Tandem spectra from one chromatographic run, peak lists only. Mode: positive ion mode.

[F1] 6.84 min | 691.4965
<mz>89.0583 102.0688 109.0909 111.1181 184.0720 199.0954 210.1089 223.1500 265.1639 270.3177 343.1461 389.2249 409.1846 412.7483 420.3052 437.2011 454.8075 532.8292 564.0140 571.8538 582.0627 622.4155 648.3782 653.2368 665.9122 673.4117 687.4157 687.9424 687.9992 688.4256 688.6069 688.9442 689.4442 689.5009 689.9077 691.4951</mz>
<intensity>20 24 24 21 18 18 23 19 20 30 22 22 24 20 25 18 28 38 18 18 25 34 24 20 17 27 41 204 22 83 18 40 31 46 30 1000</intensity>

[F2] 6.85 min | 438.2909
<mz>82.9810 89.0602 111.1129 156.0696 157.1586 173.0788 177.1181 181.2002 183.1306 183.2227 185.0029 209.1176 215.1723 219.1581 227.2240 233.0749 271.2382 288.1707 289.1247 296.6903 303.1973 340.2212 349.0148 351.2913 385.2341 391.2043 395.2116 401.2422 413.7676 416.1791 419.3218 422.0935 435.2648 436.1950 436.2783 438.2885</mz>
<intensity>45 51 41 42 28 37 64 23 49 41 31 24 28 32 42 38 31 56 40 42 31 32 28 24 28 28 24 25 31 28 24 25 34 35 41 1000</intensity>

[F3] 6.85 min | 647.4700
<mz>89.0647 111.0722 120.0467 133.0850 177.1219 210.1126 221.1343 239.1488 254.1427 268.2049 270.3138 277.0968 283.2512 315.2902 352.2499 357.1858 361.1819 391.3232 406.2864 420.2938 440.1962 461.0771 489.9201 573.4077 577.8900 587.3762 614.7695 632.7739 643.9122 644.0106 644.3693 644.4189 644.9178 645.0190 645.4697 647.4711</mz>
<intensity>18 33 17 31 17 23 17 19 19 21 41 16 23 18 20 22 18 18 16 19 18 19 26 16 20 17 18 18 256 110 27 99 61 18 25 1000</intensity>

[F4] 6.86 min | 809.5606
<mz>178.0975 193.1239 203.0522 207.0058 216.1816 221.1359 237.1505 271.2586 369.1844 375.0166 389.2333 399.2043 417.0818 421.1078 481.2923 505.4204 511.1984 532.3675 544.0038 544.1356 564.2866 571.2025 629.5417 635.0193 692.5059 692.9901 695.4783 753.4482 756.0824 795.4326 805.5267 806.0159 806.7625 807.4322 807.5546 809.5592</mz>
<intensity>8 7 7 7 8 7 7 9 12 10 7 8 10 9 8 16 8 9 10 8 8 8 8 7 8 7 10 8 10 8 13 21 9 11 26 1000</intensity>

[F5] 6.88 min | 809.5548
<mz>173.1188 179.1024 191.1059 270.3188 271.1547 277.0861 285.1873 289.0941 303.1838 327.1110 383.2658 460.2817 475.3136 487.3697 519.2730 582.0760 592.3789 612.3299 618.8260 692.9228 724.1350 727.2310 743.5009 761.8834 770.5595 775.4083 780.5546 782.5021 787.5364 792.0964 794.8778 805.4364 806.4700 807.4759 807.5504 809.5608</mz>
<intensity>11 8 8 12 8 7 11 11 11 10 10 8 8 10 11 11 9 8 8 11 8 8 8 8 8 7 10 12 10 10 8 10 15 8 13 1000</intensity>

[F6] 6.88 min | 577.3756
<mz>87.0622 113.1290 131.1097 133.0852 134.0903 167.1737 169.1988 170.1975 177.1130 222.1414 229.0584 272.1510 279.2019 293.2635 296.2363 323.7386 332.1647 357.2847 397.3397 407.2102 421.2428 497.1056 503.6142 511.3352 534.3270 535.4626 544.8466 545.2709 556.3530 567.8190 574.3915 574.8872 575.0216 575.3685 575.4105 577.3771</mz>
<intensity>24 41 30 51 29 26 33 25 48 51 32 31 23 23 26 31 26 27 74 23 25 40 26 25 28 25 23 26 26 29 61 28 23 74 130 1000</intensity>

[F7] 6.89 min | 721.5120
<mz>89.0592 95.0844 151.0876 184.0727 209.0234 213.1358 233.0689 235.0969 236.9272 261.2134 285.1523 301.2741 307.2670 311.3042 337.1991 358.2439 369.0227 393.1836 428.2728 438.2889 440.0014 463.2504 499.5725 539.3177 541.3463 561.3807 569.3657 573.3160 641.0521 651.3181 680.0230 699.4205 717.9713 718.4607 719.9092 721.5082</mz>
<intensity>18 9 10 14 12 13 10 12 10 12 10 10 9 13 10 13 14 14 9 10 10 10 16 11 9 11 12 11 9 9 14 9 17 25 14 1000</intensity>

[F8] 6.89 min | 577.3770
<mz>85.1008 89.0605 115.0763 133.0815 156.1003 161.0806 177.1159 199.1212 221.1378 227.2703 271.2746 283.1778 284.2763 327.2881 337.1618 342.7768 394.2029 419.2137 419.2453 423.2342 481.2081 509.3986 527.2927 537.5273 539.3418 540.3571 548.3582 566.8926 574.0336 574.2755 574.3796 574.8864 575.4125 575.8248 575.8676 577.3768</mz>
<intensity>30 58 20 29 18 18 44 20 31 23 22 18 20 21 18 24 18 18 20 18 26 34 23 18 19 22 22 20 25 18 31 22 42 24 37 1000</intensity>

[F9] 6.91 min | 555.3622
<mz>89.0601 109.1064 131.1017 133.0846 155.0994 169.1925 178.1232 182.1214 207.1218 271.2582 283.2776 293.2502 296.1936 299.2489 323.2319 365.3054 376.2101 384.2816 398.1157 412.2745 418.1271 513.3115 517.2773 519.2817 523.3862 542.5546 552.3548 552.8786 552.9937 553.0735 553.3577 553.6876 553.8510 555.3610</mz>
<intensity>66 24 28 89 28 29 26 23 26 27 23 24 23 24 24 27 25 23 30 26 27 35 32 30 30 28 23 43 25 34 62 24 39 1000</intensity>

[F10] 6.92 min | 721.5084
<mz>115.0389 133.0906 177.1381 184.0709 207.1003 236.1670 264.9857 277.0952 284.0887 349.2672 351.2058 397.0743 467.3728 476.2760 481.3211 552.7999 593.2134 614.3734 641.0015 650.5462 661.3965 662.5657 677.0889 688.4028 694.4288 700.2747 701.5206 713.5282 717.5449 717.9813 718.5664 719.1478 719.3873 719.4671 719.4946 721.5066</mz>
<intensity>6 7 9 7 7 7 5 7 8 6 9 7 6 7 7 7 7 11 11 10 6 7 6 6 7 7 6 6 6 15 9 6 13 11 18 1000</intensity>

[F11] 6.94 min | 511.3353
<mz>83.0878 87.0464 87.0820 89.0604 131.0698 133.0884 136.9761 149.1300 151.1499 153.0679 175.0775 175.1156 207.1371 209.0455 210.1187 215.1314 216.1287 228.1462 247.1735 268.9806 277.2244 285.0320 308.2204 309.1956 345.1756 351.2800 422.3558 431.2491 451.2410 459.2849 483.1759 490.2844 508.3271 509.3257 509.8254 511.3371</mz>
<intensity>19 17 20 85 18 37 18 15 17 16 15 15 19 17 18 18 17 25 17 15 17 17 25 18 16 18 19 19 15 19 22 18 20 99 18 1000</intensity>

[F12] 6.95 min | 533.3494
<mz>84.0686 87.0411 89.0605 102.0978 103.0743 113.1310 127.1461 135.1001 144.0779 146.0919 147.0931 168.1069 169.1974 177.1114 188.1056 207.1478 261.1362 301.1772 305.1780 307.0998 309.2786 315.2029 337.0996 347.2001 371.2434 412.3006 500.3112 512.2419 527.7583 530.3369 530.7779 530.8397 531.3030 531.3408 531.3805 533.3506</mz>
<intensity>18 15 58 15 15 15 20 19 15 18 17 21 17 71 16 20 28 16 15 23 20 15 16 15 15 16 16 18 25 21 18 78 24 86 47 1000</intensity>

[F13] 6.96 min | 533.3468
<mz>85.0994 89.0596 99.1106 114.9512 127.1484 161.1161 162.1088 169.1949 184.1194 204.8995 213.2221 221.1437 249.0388 271.0443 283.1640 339.2510 391.2342 413.2786 419.2547 442.3064 447.1793 459.2846 487.2513 511.2297 530.3535 530.8844 531.3361 531.3927 531.6434 531.8329 533.3508</mz>
<intensity>19 36 20 25 18 17 23 20 18 17 25 23 20 20 19 17 38 19 21 17 23 18 24 28 37 39 29 18 21 21 1000</intensity>

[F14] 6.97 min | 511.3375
<mz>89.0585 111.1121 133.0866 144.0757 166.0909 175.0930 177.1139 178.1155 184.2160 195.1134 227.2222 241.2135 263.2333 279.2051 289.2036 305.1117 315.2903 323.2378 330.2369 355.2284 371.2315 423.2900 456.2946 482.2853 499.3224 500.3607 507.3517 508.3254 509.3120 511.3360</mz>
<intensity>40 19 56 15 17 28 30 23 17 16 16 21 15 37 15 18 23 19 15 15 28 17 15 19 31 18 17 17 51 1000</intensity>

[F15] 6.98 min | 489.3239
<mz>89.0635 99.1134 101.0586 102.0681 117.0860 129.0899 133.0866 181.0475 183.2073 199.0831 199.1263 213.2206 247.1696 307.2650 309.1824 309.2781 340.1635 343.1458 349.2306 375.1957 387.7367 408.3092 437.3222 453.2690 468.7910 470.1761 478.1689 481.2758 486.3203 486.8152 487.3516 487.3853 487.8071 489.3226</mz>
<intensity>31 17 23 18 16 14 19 14 22 17 17 22 14 15 17 23 17 16 14 15 18 24 15 20 14 15 15 15 55 25 43 35 26 1000</intensity>

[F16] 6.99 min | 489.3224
<mz>85.0999 86.0963 87.0463 89.0577 90.0625 127.1458 130.9498 133.0845 145.0888 153.1046 159.1178 161.0007 161.1186 182.1207 183.2179 207.0482 217.0782 265.1833 277.0929 286.2111 311.2069 327.2054 392.1152 415.2649 425.1150 431.2999 449.2943 471.3370 476.7637 478.3382 484.7711 486.8087 487.1794 487.3373 487.7904 489.3223</mz>
<intensity>14 13 21 28 13 11 11 18 16 21 13 15 16 13 11 21 13 14 15 15 15 12 18 17 13 12 17 14 15 14 13 33 17 49 16 1000</intensity>

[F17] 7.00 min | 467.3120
<mz>89.0617 98.1041 121.0836 125.1353 126.1346 133.0848 147.1048 162.0988 177.1078 182.9144 202.9384 205.1608 213.1217 219.1689 221.1404 225.1043 233.0651 239.1665 243.1570 245.9387 257.2404 270.9822 281.1869 293.2059 314.2802 314.7785 325.1743 330.6587 352.2536 422.2763 433.3582 435.6955 442.2858 452.3620 465.3308 467.3090</mz>
<intensity>112 30 33 24 22 78 58 26 50 31 22 21 23 25 22 25 38 22 26 26 24 21 23 22 21 26 21 30 36 29 21 24 30 21 78 1000</intensity>

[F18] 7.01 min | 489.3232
<mz>80.9493 89.0613 95.0949 103.0756 111.1106 127.1493 131.0842 133.0881 147.1046 149.0677 155.0981 160.1101 165.9953 193.0356 217.1263 221.0487 227.2427 277.1758 283.2120 286.2126 295.1060 298.2703 305.1624 315.2841 356.9929 389.8183 426.9168 433.2908 460.3082 486.0105 486.2891 487.3056 487.3488 489.3213</mz>
<intensity>41 59 20 26 22 22 21 37 36 27 27 34 20 21 26 21 22 23 22 26 20 20 29 24 25 20 23 22 20 20 31 36 45 1000</intensity>

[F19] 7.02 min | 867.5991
<mz>87.0457 181.0210 215.0826 221.0820 252.0742 283.2660 305.1705 323.2416 326.2704 342.9740 349.1413 364.0207 370.2259 437.3529 483.3630 528.5764 531.2767 566.6487 570.3715 636.8827 641.9154 650.4117 663.9192 669.8492 686.8441 719.5408 745.4818 757.4327 849.5035 863.5626 864.4897 864.5981 865.1293 865.2250 865.5742 867.6027</mz>
<intensity>13 14 11 11 11 26 15 17 12 11 17 16 15 13 11 12 12 11 15 14 25 17 12 17 14 11 12 12 12 36 29 16 14 16 19 1000</intensity>

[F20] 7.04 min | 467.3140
<mz>85.0639 85.0997 89.0584 99.0736 116.9909 133.0585 133.0882 147.0998 149.1303 151.1439 177.1122 203.0188 219.0559 221.1373 237.1138 249.0457 261.1606 283.1152 309.2855 343.2107 349.1867 355.2859 363.3214 425.2279 434.2037 448.3557 450.2662 451.2618 456.3109 459.2706 464.2919 464.3471 465.3230 467.3077</mz>
<intensity>26 22 65 23 39 33 22 40 18 24 30 24 22 21 23 25 24 22 19 23 23 25 21 26 19 39 17 33 61 38 51 27 48 1000</intensity>

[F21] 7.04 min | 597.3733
<mz>89.0588 90.0630 97.0658 111.0473 127.1460 133.0897 183.2245 189.1192 199.1167 225.0368 227.2394 265.1648 271.2601 283.2475 287.2128 309.2794 316.2285 333.1929 368.2156 371.1480 399.2716 412.3402 449.2942 509.0375 527.3328 537.2783 566.3315 586.4019 594.1443 594.8608 595.3840 595.4176 597.3716</mz>
<intensity>102 41 28 31 45 28 36 34 34 29 28 29 35 31 29 285 30 34 31 30 29 35 39 29 34 63 34 46 45 63 31 41 1000</intensity>

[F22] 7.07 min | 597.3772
<mz>83.0858 123.0820 131.0726 144.0789 177.1145 237.1456 239.1502 284.2622 309.2766 337.2620 375.2003 387.3147 405.1353 411.3618 413.3616 414.3719 490.1848 502.6588 566.3630 580.7714 586.3755 594.3621 594.8485 594.8776 595.3994 597.3746</mz>
<intensity>40 45 71 45 59 45 55 55 247 55 47 43 59 45 56 58 48 47 58 58 72 114 51 40 85 1000</intensity>

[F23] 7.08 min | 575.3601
<mz>87.0831 89.0584 117.0916 127.0760 133.0848 175.0929 199.0948 224.0995 233.1469 235.1481 247.2424 251.0535 252.9143 265.2528 270.9067 271.2669 291.1068 301.1657 309.2852 319.0169 329.2931 423.1530 429.2794 437.8901 497.3446 501.3521 548.3577 556.3070 572.3500 572.8505 573.2498 573.4094 575.3588</mz>
<intensity>37 124 76 37 85 43 42 40 58 46 37 40 37 42 40 39 39 43 196 43 36 36 37 49 36 37 58 42 103 87 37 241 1000</intensity>

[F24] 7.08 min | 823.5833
<mz>125.1336 135.0811 231.1163 250.8794 261.1282 265.2147 290.0170 295.2375 303.1684 335.1998 354.2979 370.1808 414.2619 449.3055 477.3287 479.3456 480.2731 490.7663 528.3325 533.8497 551.3154 562.3782 575.3679 612.2487 698.9329 705.4749 710.5135 754.9353 789.4553 819.5593 820.0034 820.5521 821.4823 821.5590 821.6879 823.5732</mz>
<intensity>9 8 7 7 8 15 10 8 10 8 8 10 8 9 10 10 8 8 11 8 8 9 10 8 8 11 9 11 11 44 10 14 18 15 9 1000</intensity>

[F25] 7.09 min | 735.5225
<mz>89.0559 237.9462 271.1743 283.2655 284.2724 297.2610 307.2633 375.1413 377.0140 419.3263 440.3465 451.8587 508.8598 525.3165 560.7918 567.2770 587.4373 629.8790 679.9105 707.7327 710.4598 731.4713 731.6192 731.9409 732.4544 732.4999 732.9387 733.4723 733.5036 735.5221</mz>
<intensity>12 8 12 29 21 8 9 8 13 12 8 8 8 10 12 10 8 8 10 14 15 16 8 25 32 24 12 16 18 1000</intensity>

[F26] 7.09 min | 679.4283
<mz>89.0549 133.0869 265.1695 283.2661 677.3365 677.4825 677.5660 679.4238</mz>
<intensity>24 24 29 82 26 1000 23 298</intensity>

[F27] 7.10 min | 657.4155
<mz>89.0604 99.1214 107.0881 113.1368 133.0871 173.0978 177.1201 183.2115 231.1206 262.1666 263.1466 283.2633 284.2703 310.1940 315.7430 323.2027 330.3055 333.1790 353.7130 380.0825 453.3403 466.2581 503.2964 547.7946 588.1735 613.4041 628.3965 636.3896 639.4981 642.1631 653.8609 654.3712 655.3426 655.4215 655.4943 657.4108</mz>
<intensity>108 59 39 44 39 50 81 42 39 67 42 179 123 120 42 39 90 53 41 47 45 48 39 48 39 61 90 80 69 45 45 62 41 239 90 1000</intensity>

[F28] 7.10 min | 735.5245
<mz>111.0804 160.0935 199.1221 215.1327 218.0720 283.1743 283.2685 285.2076 288.8766 329.2374 343.2289 401.2410 413.2603 433.2169 467.3633 478.3392 488.3599 572.8232 611.0752 621.4288 662.6868 666.4493 679.4316 687.4791 701.2261 701.3168 709.4374 725.8350 731.4847 731.5589 731.7869 732.4700 732.5615 733.4435 733.4703 735.5229</mz>
<intensity>11 12 12 8 9 8 17 15 9 25 13 8 8 10 9 8 9 11 11 9 9 9 8 8 12 9 11 10 18 13 13 17 10 30 32 1000</intensity>

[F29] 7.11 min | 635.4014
<mz>283.2636 633.4530 635.4019</mz>
<intensity>54 1000 293</intensity>

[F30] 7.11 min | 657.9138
<mz>85.1038 87.0786 89.0592 99.1190 101.9430 103.0687 133.0837 139.0340 199.1263 219.2029 221.1364 243.1491 262.1954 265.1601 283.2654 284.2652 295.1507 307.2262 330.2800 341.1428 364.6964 375.2152 461.2925 487.0308 597.8606 615.3956 616.4415 620.3188 636.4564 646.3844 654.7123 654.9411 655.4462 655.4932 656.3836 657.9184</mz>
<intensity>71 65 64 64 56 65 54 48 50 48 58 103 50 105 246 101 58 50 95 64 67 60 52 62 64 58 56 52 62 50 64 165 202 97 64 1000</intensity>
